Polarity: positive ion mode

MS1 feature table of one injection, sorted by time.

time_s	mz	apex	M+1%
1103	102.089	9.1e0	-
1103	361.803	6.1e0	-
1104	186.959	3.9e1	-
1104	131.977	8.9e0	-
1104	262.878	8.1e0	-
1104	334.845	6.1e0	-
1105	143.962	3.5e1	-
1105	117.941	2.2e1	-
1105	101.969	7.4e0	-
1105	103.964	7.1e0	-
1105	102.947	6.1e0	-
1105	155.971	6.1e0	-
1105	185.991	2.9e1	-
1105	193.930	1.3e1	-
1106	141.002	7.5e0	-
1106	156.979	7.1e0	-
1106	318.807	1.2e1	-
1107	176.982	6.1e0	-
1107	145.959	1.6e1	-
1107	100.934	1.2e1	-
1107	137.970	7.1e0	-
1108	338.849	8.1e0	-
1108	244.870	7.1e0	-
1108	263.873	2.6e1	-
1108	163.942	1.2e1	-
1108	453.792	1.0e1	-
1108	111.027	8.1e0	-
1110	193.933	1.1e1	-
1110	112.969	8.7e0	-
1111	145.930	2.5e1	-
1111	117.937	2.2e1	-
1111	262.865	8.1e0	-
1111	114.973	2.5e1	-
1112	159.977	3.1e1	-
1112	135.947	2.4e1	-
1113	186.964	3.7e1	-
1113	154.968	1.1e1	-
1113	125.968	5.3e0	-
1113	107.955	1.2e1	-
1114	111.970	1.2e1	-
1114	102.956	8.1e0	-
1114	408.802	2.1e1	-
1114	263.864	1.8e1	-
1114	287.892	1.1e1	-
1115	159.972	3.7e1	-
1115	102.094	1.6e1	-
1115	139.965	3.8e1	-
1115	158.012	6.1e0	-
1116	201.012	1.5e1	-
1117	107.957	9.1e0	-
1118	128.954	3.6e1	-
1118	408.791	1.6e1	-
1118	100.935	1.5e1	-
1118	246.863	3.1e1	-
1118	114.969	1.7e1	-
1118	193.925	1.3e1	-
1119	146.941	1.8e1	-
1119	160.987	1.5e1	-
1120	143.966	4.4e1	-
1120	135.951	2.6e1	-
1121	100.931	1.6e1	-
1121	262.860	8.1e0	-
1122	155.004	3.2e1	-
1122	149.960	6.1e0	-
1122	258.890	2.2e1	-
1122	119.942	5.6e0	-
1123	139.970	3.1e1	-
1123	156.971	5.2e0	-
1124	130.969	3.3e1	-
1124	140.999	1.3e1	-
1125	142.964	3.2e1	-
1126	115.976	1.2e1	-
1127	114.974	1.3e1	-
1127	100.938	1.2e1	-
1127	154.967	7.7e0	-
1128	126.971	6.1e0	-
1128	193.919	6.1e0	-
1128	287.912	6.1e0	-
1129	118.948	4.3e1	-
1129	258.891	1.9e1	-
1131	143.960	2.9e1	-
1132	186.965	2.2e1	-
1132	101.968	6.1e0	-
1133	195.918	7.1e0	-
1133	111.033	7.1e0	-
1134	139.966	2.6e1	-
1134	128.953	2.5e1	-
1134	101.968	6.1e0	-
1134	177.996	6.1e0	-
1136	185.990	1.6e1	-
1136	201.011	7.4e0	-
1137	241.892	1.4e1	-
1137	143.963	3.0e1	-
1139	142.962	2.2e1	-
1139	107.070	6.1e0	-
1140	135.950	2.7e1	-
1140	193.928	7.2e0	-
1140	117.938	3.2e1	-
1141	186.956	2.2e1	-
1142	155.009	2.0e1	-
1143	142.968	2.5e1	-
1144	246.866	1.4e1	-
1144	453.790	1.1e1	-
1144	102.095	1.2e1	-
1145	111.032	6.1e0	-
1146	193.923	9.1e0	-
1146	195.916	8.1e0	-
1147	159.967	1.6e1	-
1147	201.014	1.2e1	-
1148	258.893	1.6e1	-
1149	185.990	1.1e1	-
1150	142.965	2.4e1	-
1150	111.971	7.1e0	-
1150	177.989	5.7e0	-
1151	182.963	6.1e0	-
1152	130.973	1.7e1	-
1153	155.010	2.1e1	-
1153	143.962	3.0e1	-
1154	163.946	1.4e1	-
1155	241.890	9.1e0	-
1155	159.969	1.4e1	-
1155	185.988	1.1e1	-
1155	220.047	7.1e0	-
1156	107.957	1.6e1	-
1156	258.894	1.4e1	-
1157	102.093	1.6e1	-
1158	142.967	2.2e1	-
1158	100.934	1.2e1	-
1158	186.960	2.0e1	-
1159	117.938	3.1e1	-
1161	143.961	2.7e1	-
1162	246.867	8.1e0	-
1162	139.965	2.3e1	-
1163	130.970	1.9e1	-
1163	144.958	7.1e0	-
1164	114.968	9.1e0	-
1165	117.934	2.8e1	-
